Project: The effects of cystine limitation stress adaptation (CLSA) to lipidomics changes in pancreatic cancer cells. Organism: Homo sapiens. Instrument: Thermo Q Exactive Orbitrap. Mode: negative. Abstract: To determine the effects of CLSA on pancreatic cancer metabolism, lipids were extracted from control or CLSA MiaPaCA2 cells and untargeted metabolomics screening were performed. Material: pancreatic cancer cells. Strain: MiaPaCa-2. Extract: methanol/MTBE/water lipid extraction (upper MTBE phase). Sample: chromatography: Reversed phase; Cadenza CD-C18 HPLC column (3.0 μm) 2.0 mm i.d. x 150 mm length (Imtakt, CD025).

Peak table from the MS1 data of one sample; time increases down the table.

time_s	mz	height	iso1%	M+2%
824	242.1765	5.9e4	-	-
824	202.0809	5.9e4	-	-
824	589.2508	5.6e4	-	-
826	235.9265	5.5e5	-	-
826	249.9783	3.2e5	-	-
826	146.9669	2.7e5	-	-
826	818.5602	1.8e5	-	-
826	349.1872	5.5e4	-	-
826	313.2387	5.0e4	-	-
829	348.8596	1.1e5	-	-
829	174.0861	7.1e4	-	-
831	335.0142	5.0e4	-	-
831	413.1446	4.9e4	-	-
831	304.1123	4.8e4	-	-
833	419.2291	5.6e4	-	-
833	549.2177	5.1e4	-	-
833	403.1234	4.9e4	-	-
839	211.1346	5.2e4	-	-
842	816.5396	5.4e4	-	-
842	159.0308	5.0e4	-	-
844	650.4426	1.7e5	-	-
844	884.5711	7.8e4	-	-
844	405.1403	6.1e4	-	-
844	257.1761	5.2e4	-	-
847	261.1343	6.8e4	-	-
847	349.0132	6.5e4	-	-
847	501.0361	6.3e4	-	-
847	315.1817	5.1e4	-	-
849	144.9244	3.6e5	-	-
849	255.1605	5.6e4	-	-
851	780.5443	7.3e4	-	-
851	297.9592	6.5e4	-	-
851	473.1654	4.6e4	-	-
854	561.2567	7.5e4	-	-
854	455.4113	5.7e4	-	-
854	537.0176	4.7e4	-	-
857	409.3117	7.8e4	-	-
857	623.2948	6.2e4	-	-
857	465.0182	5.7e4	-	-
857	212.9798	5.3e4	-	-
